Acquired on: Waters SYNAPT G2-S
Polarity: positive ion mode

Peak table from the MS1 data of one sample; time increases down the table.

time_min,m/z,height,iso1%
13.17,128.0622,7.0e3,-
13.17,199.1477,6.5e3,-
13.17,131.0858,6.2e3,-
13.17,145.1012,6.0e3,-
13.17,129.0693,5.6e3,-
13.17,133.1012,5.1e3,-
13.17,159.1168,4.9e3,-
13.17,157.1013,4.9e3,-
13.17,189.1635,4.7e3,-
13.17,173.1323,4.7e3,-
13.17,213.1632,4.4e3,-
13.17,105.0701,3.8e3,-
13.17,143.0857,3.6e3,-
13.23,459.3480,1.3e4,-
13.23,135.1170,7.6e3,-
13.23,121.1014,7.3e3,-
13.23,149.1327,5.5e3,-
13.23,118.0655,4.9e3,-
13.23,550.4280,4.6e3,-
13.23,109.1015,4.4e3,-
13.23,161.1324,4.4e3,-
13.23,215.1788,4.0e3,-
13.23,147.1168,3.9e3,-
13.23,107.0860,3.8e3,-
13.23,680.6156,3.1e3,-
13.23,321.2402,2.7e3,-
13.23,177.1637,2.6e3,-
13.31,293.2254,1.2e4,-
13.31,542.3193,9.0e3,-
13.31,286.2218,6.6e3,-
13.31,693.5275,4.8e3,58
13.31,815.5565,3.7e3,-
13.31,227.1788,3.6e3,-
13.31,123.1169,3.4e3,-
13.37,818.5843,6.4e3,-
13.46,839.5595,1.2e4,-
13.46,757.5538,1.0e4,-
13.46,842.5832,8.2e3,52
13.46,811.5107,6.2e3,-
13.46,283.2048,5.8e3,-
13.46,635.4092,3.5e3,-
13.58,662.2488,1.3e4,-
13.58,443.3332,1.0e4,-
13.58,524.4058,6.7e3,-
13.67,311.2931,9.3e3,-
13.67,666.6357,7.8e3,57
13.67,714.0346,7.5e3,93
13.73,840.5689,1.1e4,-
13.73,725.0267,8.5e3,110
13.73,531.4047,6.4e3,-
13.73,676.4498,6.0e3,-
13.73,629.3056,5.3e3,-
13.73,698.6538,3.7e3,-
13.82,817.4925,1.1e4,-
13.82,683.3615,1.1e4,54
13.82,480.3789,1.0e4,-
13.82,713.4230,9.0e3,-
13.82,822.6441,8.3e3,59
13.82,651.5110,6.5e3,-
13.82,591.2147,5.2e3,-
13.82,702.5059,4.8e3,-
13.82,699.3339,3.9e3,-
13.82,810.5610,3.3e3,-
13.82,685.5163,2.9e3,-
13.88,458.2309,1.2e4,-
13.88,415.1560,1.1e4,-
13.88,192.9800,9.2e3,-
13.88,210.9906,8.5e3,-
13.88,595.4656,5.2e3,-
13.88,818.4849,4.9e3,-
13.88,179.0008,4.7e3,-
13.88,469.3497,3.9e3,-
13.88,593.3874,3.8e3,-
13.88,194.9957,3.0e3,-
13.96,553.2473,1.2e4,-
13.96,706.4994,9.4e3,-
13.96,728.4776,8.7e3,-
13.96,401.2882,7.5e3,-
13.96,548.6104,6.6e3,-
13.96,441.3192,6.1e3,-
13.96,226.2163,5.6e3,-
13.96,650.5023,3.8e3,-
13.96,268.9775,3.8e3,-
14.03,738.5017,1.3e4,-
14.03,516.4163,1.1e4,-
14.03,800.4572,8.4e3,-
14.03,806.4662,8.3e3,-
14.03,536.6110,8.0e3,-
14.03,641.3902,7.4e3,-
14.03,383.3287,5.1e3,-
14.09,209.0112,8.7e3,-
14.09,631.4891,8.6e3,42
14.09,344.2609,8.4e3,-
14.09,621.5415,8.2e3,48
14.09,836.5326,7.3e3,-
14.09,135.0628,5.3e3,-
14.09,103.9559,3.9e3,-
14.17,678.4674,1.2e4,36
14.17,802.5847,1.1e4,-
14.17,581.2823,7.0e3,-
14.17,708.6452,6.2e3,53
14.17,581.4040,5.8e3,-
14.17,425.3230,4.0e3,-
14.17,383.1389,3.7e3,-
14.17,271.2413,3.0e3,-
14.23,728.5181,1.3e4,61
14.23,605.3044,1.0e4,-
14.23,363.2880,9.9e3,30
14.23,681.3785,8.4e3,-
14.23,677.4869,7.8e3,-
14.23,606.3859,7.7e3,-
14.23,701.4508,7.6e3,-
14.23,800.5722,7.5e3,-
14.23,705.4805,7.4e3,-
14.23,643.4648,7.3e3,-
14.23,741.4424,6.8e3,-
14.23,463.3295,6.6e3,-
14.23,679.5444,6.6e3,60
14.23,682.5191,5.6e3,-
14.23,667.2787,5.4e3,-
14.23,587.2957,4.1e3,-
14.23,715.5480,4.0e3,-
14.23,697.3527,3.4e3,-
14.23,661.2722,3.4e3,-
14.23,707.4826,3.2e3,-
14.23,626.6556,2.9e3,-
14.32,691.5068,9.5e3,-
14.32,579.3716,8.1e3,-
14.32,826.5882,5.9e3,49
14.32,814.5515,5.0e3,-
14.32,493.3487,3.3e3,-
14.32,836.5146,3.1e3,-
14.38,801.5707,1.0e4,-
14.38,133.0860,6.6e3,-
14.38,695.5106,6.0e3,47
14.47,266.9982,1.0e4,-
14.47,446.1183,8.4e3,-
14.47,223.0633,6.6e3,-
14.47,738.5546,4.2e3,-
14.47,694.4461,3.3e3,-
14.47,637.4324,3.2e3,-
14.47,703.2298,2.6e3,-
14.53,754.0442,8.5e3,41
14.53,743.0542,5.5e3,127
14.53,744.4716,4.4e3,-
14.53,597.2876,2.9e3,-
14.59,767.5374,4.2e3,-
14.59,136.0624,2.2e3,-
14.68,327.0769,3.7e3,-
14.68,693.5275,3.4e3,-
14.68,473.3246,2.4e3,-
14.74,736.5525,1.0e4,74
14.74,251.0456,8.4e3,-
14.74,699.5919,3.6e3,-
14.74,459.3472,2.7e3,-
14.82,579.3705,1.1e4,-
14.82,445.2959,1.1e4,36
14.82,621.3585,9.0e3,-
14.82,149.0233,8.5e3,-
14.82,679.4468,7.6e3,-
14.82,286.2190,7.4e3,-
14.82,593.3832,6.7e3,-
14.82,329.2130,6.6e3,-
14.82,607.3857,6.5e3,-
14.82,656.5402,5.1e3,-
14.82,234.0426,3.5e3,-
14.82,831.6314,3.5e3,-
14.82,535.4700,3.1e3,-
14.82,581.4107,3.1e3,-
14.82,143.0162,2.9e3,-
14.82,223.0267,2.6e3,-
14.82,684.5349,2.5e3,-
14.88,774.2500,6.8e3,-
14.88,429.2077,3.3e3,-
14.88,282.2780,2.7e3,-
14.88,803.5917,2.4e3,-
14.97,617.5104,1.2e4,43
14.97,839.5549,1.1e4,-
14.97,685.4377,9.9e3,-
14.97,642.5267,8.9e3,-
14.97,483.3657,6.8e3,-
14.97,802.4751,6.7e3,-
14.97,799.5678,6.3e3,67
14.97,523.4691,6.1e3,43
14.97,847.6005,6.0e3,-
14.97,808.4802,5.8e3,-
14.97,487.3752,5.8e3,-
14.97,575.4995,5.3e3,-
14.97,464.2997,5.2e3,-
14.97,679.5453,5.2e3,-
14.97,196.9748,4.7e3,-
14.97,592.3620,4.5e3,-
14.97,837.5342,4.5e3,-
14.97,509.4534,4.4e3,-
14.97,647.4830,4.4e3,-
14.97,653.5322,4.0e3,-
14.97,817.5711,3.9e3,-
14.97,789.5975,3.8e3,-
14.97,828.4984,3.7e3,-
14.97,521.2938,3.5e3,-
14.97,491.3373,3.3e3,-
14.97,579.5312,3.0e3,-
14.97,238.0013,2.7e3,-
14.97,486.3226,2.6e3,-
15.03,581.4001,1.2e4,-
15.03,311.2933,1.1e4,-
15.03,607.4895,1.0e4,38
15.03,848.2678,7.4e3,73
15.03,810.5214,6.1e3,-
15.03,775.2493,5.7e3,-
15.03,600.4796,5.0e3,-
15.03,776.2474,4.6e3,-
15.03,783.4652,4.5e3,-
15.03,770.5281,4.0e3,-
15.03,768.6641,3.5e3,-
15.03,194.0166,3.1e3,-
15.03,684.1984,2.9e3,-
15.03,686.5496,2.5e3,-
15.09,589.4793,1.0e4,50
15.09,610.5733,4.7e3,-
15.09,611.5206,3.7e3,-
15.09,670.5551,3.7e3,-
15.09,537.4850,3.5e3,-
15.18,623.5007,1.3e4,49
15.18,846.5508,1.2e4,-
15.18,567.3896,1.0e4,-
15.18,714.5032,9.8e3,59
15.18,551.5000,8.9e3,-
15.18,769.5498,7.7e3,-
15.18,573.4849,5.3e3,-
15.18,729.4004,5.1e3,-
15.18,328.2649,5.1e3,-
15.18,643.5334,3.9e3,-
15.18,788.5082,3.3e3,-
15.18,845.5949,2.4e3,-
15.18,576.5012,2.3e3,-
15.24,700.2307,1.2e4,-
15.24,177.1107,1.1e4,-
15.24,701.2318,9.1e3,48
15.24,133.0861,8.7e3,-
15.24,780.5019,8.6e3,-
15.24,845.7173,7.9e3,72
15.24,768.5492,7.6e3,-
15.24,610.1807,6.5e3,61
15.24,369.3494,4.3e3,-
15.24,762.5150,3.8e3,-
15.24,668.5415,3.6e3,-
15.24,295.2257,3.5e3,-
15.32,736.4851,8.5e3,-
15.32,783.0655,6.5e3,-
15.32,811.5098,4.3e3,-
15.32,799.4408,4.1e3,77
15.32,311.1297,2.6e3,-
15.39,522.5945,1.1e4,-
15.39,788.5365,9.6e3,-
15.39,441.2952,9.5e3,-
15.39,599.4991,8.0e3,-
15.39,230.2474,7.2e3,-
15.39,770.4769,6.6e3,-
15.39,784.4792,5.4e3,-
15.39,645.4771,4.9e3,-
15.39,763.5061,4.5e3,-
15.39,457.2685,4.2e3,-
15.39,821.5576,4.1e3,-
15.39,124.0871,4.0e3,-
15.39,622.3595,3.2e3,-
15.39,843.5273,3.1e3,-
15.47,830.5058,8.2e3,50
15.47,816.5679,8.2e3,-
15.47,815.5280,4.8e3,-
15.47,815.5599,4.5e3,-
15.47,841.5470,4.3e3,-
15.53,519.1359,1.1e4,-
15.53,759.4328,1.1e4,45
15.53,637.2714,1.1e4,-
15.53,155.0105,1.1e4,-
15.53,415.0343,9.8e3,-
15.53,633.2374,9.6e3,-
15.53,606.4638,9.2e3,62
15.53,701.5547,8.8e3,47
15.53,429.3189,8.8e3,-
15.53,461.2610,7.6e3,-
15.53,327.2881,6.3e3,-
15.53,723.5364,6.1e3,-
15.53,786.5043,5.8e3,-
15.53,317.0618,5.8e3,-
15.53,785.4462,4.9e3,50
15.53,463.2177,4.8e3,-
15.53,335.0718,4.4e3,-
15.53,462.2644,4.3e3,-
15.53,840.4883,3.5e3,45
15.53,791.5388,3.2e3,-
15.53,619.4646,3.1e3,-
15.53,522.3510,1.8e3,-
15.59,475.2943,1.2e4,-
15.59,363.2879,1.1e4,-
15.59,363.1706,8.9e3,-
15.59,562.3236,8.5e3,-
15.59,393.2380,7.9e3,-
15.59,719.4564,6.4e3,-
15.59,464.3839,6.4e3,-
15.59,482.3212,5.7e3,-
15.59,587.2946,4.9e3,-
15.59,518.3191,3.0e3,-
15.59,267.2677,2.2e3,-
15.59,433.2309,2.1e3,-
15.59,497.3411,2.0e3,-
15.68,524.2961,1.1e4,-
15.68,570.2779,1.0e4,-
15.68,546.2787,9.9e3,27
15.68,679.2316,9.3e3,-
15.68,361.2721,7.4e3,-
15.68,118.0865,5.6e3,-
15.68,105.9541,1.8e3,-
15.74,564.2605,1.0e4,-
15.74,528.2673,2.3e3,-
15.82,840.0557,9.3e3,-
15.82,843.8463,3.7e3,-
15.82,140.0684,1.6e3,-
15.88,113.9638,9.1e3,-
15.88,843.6564,3.3e3,-
16.03,792.4219,6.8e3,-
16.03,839.3532,6.5e3,-
16.03,803.1781,4.9e3,-
16.09,809.0933,1.3e4,-
16.09,729.9991,1.1e4,-
16.09,799.4753,1.1e4,-
16.09,763.7562,9.9e3,-
16.09,735.4035,9.8e3,-
16.09,763.3222,9.7e3,-
16.09,799.5752,9.5e3,-
16.09,763.1755,8.7e3,-
16.09,729.9522,8.0e3,-
16.09,809.0330,7.4e3,-
16.09,846.7214,7.0e3,-
16.09,769.3334,6.5e3,-
16.09,763.0440,6.5e3,-
16.09,839.5765,6.3e3,-
16.09,839.2987,6.3e3,-
16.09,840.4516,6.0e3,-
16.09,792.5963,5.7e3,-
16.09,826.2755,5.3e3,-
16.09,848.0393,5.0e3,-
16.17,770.3256,1.2e4,-
16.17,799.6219,1.0e4,-
16.17,770.1857,8.9e3,-
16.17,770.4750,8.8e3,-
16.17,809.0506,8.6e3,-
16.17,699.6648,6.8e3,-
16.17,839.4906,5.9e3,-
16.17,809.1508,5.4e3,-
16.17,735.3558,5.4e3,-
16.17,838.6584,5.1e3,-
16.17,845.1369,3.3e3,-
16.23,763.1422,4.7e3,-
16.32,190.9331,5.9e3,-
16.32,258.8856,3.1e3,-
16.32,195.9119,2.6e3,-
16.32,240.8835,2.6e3,-
16.32,246.8616,2.1e3,-
16.38,201.8868,3.4e3,-
16.38,279.8644,2.9e3,-
16.38,518.3192,1.9e3,-
16.38,275.8875,1.7e3,-
16.46,496.3360,1.2e3,-
16.46,418.7740,9.6e2,-
16.46,385.8021,9.5e2,-
16.46,402.7724,7.9e2,-
16.46,387.8084,7.9e2,-
16.51,301.8453,1.4e3,-
16.51,357.8389,1.0e3,-
16.51,389.8080,9.9e2,-
16.51,348.0699,9.9e2,-
16.51,295.8712,9.1e2,-
16.51,239.8759,8.6e2,-
16.51,336.8615,8.3e2,-
16.51,407.7887,8.0e2,-
16.51,363.8195,7.9e2,-
16.51,330.8478,7.8e2,-
16.51,257.8859,7.1e2,-
16.51,297.8369,7.1e2,-
16.51,269.8755,6.4e2,-
16.51,371.8342,5.9e2,-
16.51,396.7987,5.9e2,-
16.51,566.3183,4.3e2,-
16.57,307.8607,4.7e3,29
16.57,295.8356,1.6e3,-
16.57,329.8451,1.4e3,-
16.57,324.8310,1.2e3,-
16.57,325.8370,1.1e3,-
16.57,419.7779,1.1e3,-
16.57,353.8284,7.7e2,-
16.57,429.2372,7.2e2,-
16.57,281.8635,6.8e2,-
16.57,415.8038,5.3e2,-
16.57,269.9091,5.3e2,-
16.57,409.7883,5.0e2,-
16.57,283.8846,4.3e2,-
16.57,484.7581,4.2e2,-
16.57,439.7946,4.2e2,-
